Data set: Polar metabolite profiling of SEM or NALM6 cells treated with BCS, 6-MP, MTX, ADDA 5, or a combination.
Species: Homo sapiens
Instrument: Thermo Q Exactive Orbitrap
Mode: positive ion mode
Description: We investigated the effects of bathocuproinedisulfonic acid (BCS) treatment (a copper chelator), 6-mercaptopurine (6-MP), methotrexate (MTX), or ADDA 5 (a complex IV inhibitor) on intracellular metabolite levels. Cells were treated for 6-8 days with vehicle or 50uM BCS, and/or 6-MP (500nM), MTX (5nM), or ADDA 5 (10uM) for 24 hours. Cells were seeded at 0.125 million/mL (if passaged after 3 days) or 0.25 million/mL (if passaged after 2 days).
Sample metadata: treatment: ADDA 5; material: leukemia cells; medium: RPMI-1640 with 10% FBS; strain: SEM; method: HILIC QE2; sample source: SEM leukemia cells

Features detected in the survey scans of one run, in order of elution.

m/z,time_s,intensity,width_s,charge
846.745,1128,2.2e5,19,-
70.753,1128,1.8e5,23,-
91.421,1128,1.5e5,17,-
128.947,1130,1.7e6,32,-
826.738,1130,1.7e6,26,-
623.828,1130,1.7e6,23,-
665.820,1130,1.5e6,23,-
875.774,1130,1.3e6,23,-
685.828,1130,1.3e6,22,-
791.792,1130,1.2e6,17,-
833.784,1130,1.2e6,19,-
711.755,1130,1.1e6,13,-
811.802,1130,1.0e6,16,-
274.926,1130,1.0e6,30,-
864.784,1130,1.0e6,19,-
435.855,1130,1.0e6,25,-
917.766,1130,8.8e5,23,-
625.802,1130,7.6e5,17,-
655.832,1130,7.5e5,19,-
771.783,1130,7.0e5,25,-
398.885,1130,6.1e5,28,-
731.751,1130,6.0e5,20,-
717.831,1130,5.3e5,17,1
837.719,1130,5.2e5,28,-
487.868,1130,4.7e5,26,-
976.665,1130,4.5e5,17,-
919.738,1130,4.5e5,26,-
835.756,1130,4.4e5,23,-
274.935,1130,4.4e5,36,-
311.219,1130,3.9e5,22,-
128.939,1130,3.5e5,33,-
823.294,1130,3.4e5,19,-
792.293,1130,3.4e5,22,-
72.758,1130,3.3e5,16,-
795.737,1130,3.2e5,14,-
677.310,1130,3.1e5,19,-
633.850,1130,3.0e5,28,-
889.745,1130,2.9e5,19,-
248.931,1130,2.8e5,29,-
697.320,1130,2.8e5,26,-
615.311,1130,2.5e5,23,-
334.865,1130,2.5e5,35,-
624.330,1130,2.5e5,29,-
77.643,1130,2.2e5,19,-
73.195,1130,2.1e5,23,-
520.340,1130,2.1e5,16,-
466.886,1130,2.1e5,13,-
740.814,1130,1.9e5,17,-
234.930,1131,1.0e6,33,-
848.719,1131,1.0e6,19,-
292.876,1131,9.7e5,36,-
959.757,1131,8.3e5,20,-
866.759,1131,8.1e5,26,-
157.084,1131,8.0e5,19,-
886.764,1131,7.2e5,20,-
740.783,1131,7.1e5,14,-
601.847,1131,7.0e5,26,-
340.899,1131,5.5e5,25,-
910.721,1131,5.5e5,32,-
615.813,1131,5.4e5,19,1
526.831,1131,5.3e5,19,-
128.993,1131,5.2e5,9,-
128.942,1131,4.9e5,25,-
817.719,1131,4.7e5,23,-
500.330,1131,3.7e5,26,-
865.284,1131,3.3e5,25,-
969.777,1131,3.3e5,25,-
551.340,1131,2.7e5,22,-
213.146,1131,2.5e5,29,-
610.768,1131,2.2e5,25,-
86.974,1131,1.8e5,17,-
414.269,1131,1.5e5,10,-
128.960,1133,1.5e6,33,-
519.839,1133,1.3e6,22,-
340.903,1133,7.1e5,30,-
477.846,1133,6.0e5,25,-
773.755,1133,4.2e5,14,-
438.833,1133,4.1e5,29,-
393.864,1133,4.0e5,25,-
447.348,1133,3.7e5,25,-
128.966,1133,3.4e5,19,-
465.886,1133,3.4e5,33,-
805.759,1133,3.1e5,10,-
666.321,1133,2.9e5,23,-
104.008,1133,2.7e5,30,-
943.683,1133,2.5e5,16,-
440.830,1133,2.2e5,9,-
125.071,1133,1.5e5,69,-
550.838,1134,1.1e6,28,-
274.922,1134,8.5e5,30,-
699.795,1134,5.5e5,25,-
784.735,1134,4.8e5,19,-
510.851,1134,3.7e5,23,-
972.719,1134,3.3e5,22,-
340.854,1134,2.6e5,26,-
812.302,1134,1.9e5,13,-
80.085,1134,1.5e5,29,-
234.927,1136,8.1e5,30,-
316.920,1136,5.9e5,29,-
84.964,1137,5.6e5,12,-
315.906,1137,2.7e5,10,-
279.159,1137,2.6e5,65,-
112.112,1137,2.2e5,20,-
111.092,1137,2.0e5,233,-
163.112,1137,1.9e5,68,-
342.896,1137,1.7e5,6,-
549.869,1137,1.7e5,12,-
174.128,1138,2.8e5,646,-
158.154,1138,1.9e5,65,-
358.880,1138,1.8e5,15,-
144.982,1138,1.6e5,65,-
186.912,1138,1.5e5,17,-
203.223,1138,1.5e5,65,-
146.165,1140,1.6e6,209,-
128.968,1140,4.3e5,9,-
74.060,1140,1.7e5,17,-
170.950,1141,3.7e5,33,-
140.972,1143,1.8e5,25,-
119.086,1144,5.1e5,200,-
147.169,1144,1.6e5,49,-
150.027,1146,2.0e5,59,-
170.096,1147,2.3e5,71,-
180.964,1147,2.1e5,28,-
292.908,1147,2.0e5,19,-
213.160,1147,1.6e5,61,-
420.332,1147,1.5e5,66,-
149.071,1147,1.5e5,56,-
237.164,1149,1.8e5,74,-
72.081,1149,1.6e5,72,-
119.086,1150,4.5e5,19,-
179.064,1152,2.0e5,75,-
186.944,1152,2.0e5,29,-
74.096,1153,1.2e6,88,-
158.097,1153,3.1e5,717,-
163.133,1153,1.5e5,63,-
88.076,1156,7.1e5,88,-
133.079,1156,1.6e5,63,-
396.848,1158,1.2e6,12,1
502.813,1158,5.2e5,9,-
568.784,1158,4.5e5,10,-
608.777,1158,2.5e5,10,-
224.912,1158,2.4e5,14,-
674.747,1158,2.0e5,9,-
524.821,1158,1.9e5,11,-
608.803,1158,1.5e5,9,-
462.820,1159,8.3e5,12,-
334.874,1159,2.7e5,14,-
418.856,1159,2.0e5,14,-
630.784,1159,1.9e5,9,-
440.839,1159,1.8e5,12,-
184.920,1161,1.4e6,15,-
584.758,1161,3.0e5,8,-
162.900,1162,1.3e6,6,-
412.822,1162,7.4e5,9,-
478.794,1162,4.7e5,9,-
518.787,1162,2.9e5,11,-
600.732,1162,2.6e5,8,-
456.812,1162,1.6e5,9,-
372.829,1164,1.0e6,11,1
135.081,1164,5.0e5,387,-
494.768,1164,4.4e5,11,-
308.856,1164,2.3e5,11,-
534.761,1164,2.1e5,9,-
350.848,1164,1.9e5,11,-
434.830,1164,1.5e5,9,-
78.956,1165,1.7e6,26,-
388.803,1165,7.2e5,12,-
129.139,1165,5.8e5,201,-
428.796,1165,5.4e5,11,-
202.892,1165,1.8e5,20,-
550.735,1165,1.6e5,9,-
616.705,1165,1.6e5,9,-
322.832,1167,1.2e6,15,1
200.894,1167,1.0e6,17,-
510.742,1167,3.3e5,11,-
444.770,1168,3.7e5,14,-
404.777,1170,5.6e5,24,-
526.716,1170,2.5e5,18,-
406.775,1170,1.8e5,23,-
338.806,1171,9.7e5,35,-
460.744,1171,3.1e5,24,-
542.690,1171,1.9e5,35,-
119.086,1173,3.9e5,34,-
260.857,1173,1.5e5,24,-
420.751,1174,4.9e5,32,-
382.795,1174,1.9e5,24,-
422.749,1174,1.8e5,31,-
149.023,1176,1.2e6,28,-
216.868,1176,7.1e5,24,-
300.811,1176,5.0e5,29,-
232.842,1176,2.7e5,23,-
250.051,1176,2.2e5,43,-
558.663,1176,1.8e5,28,-
218.866,1176,1.6e5,24,-
398.770,1176,1.6e5,29,-
96.928,1177,7.5e5,24,-
340.804,1177,2.5e5,34,-
180.872,1177,2.2e5,24,-
482.752,1177,1.6e5,31,-
276.831,1177,1.6e5,25,-
332.162,1177,1.5e5,41,1
354.780,1179,6.8e5,29,-
370.753,1179,2.5e5,25,-
476.718,1179,2.3e5,31,-
314.787,1180,7.2e5,25,-
356.778,1180,2.5e5,29,-
316.785,1180,2.5e5,25,-
436.725,1182,3.2e5,26,-
113.107,1188,4.1e5,307,1
276.195,1190,6.8e5,62,1
171.113,1190,2.5e5,63,-
212.095,1193,9.5e5,49,1
226.180,1194,2.5e5,58,1
128.954,1199,8.2e5,5,-
123.040,1199,2.4e5,46,-
372.829,1199,2.1e5,5,-
290.884,1199,2.0e5,5,-
164.067,1199,1.6e5,43,-
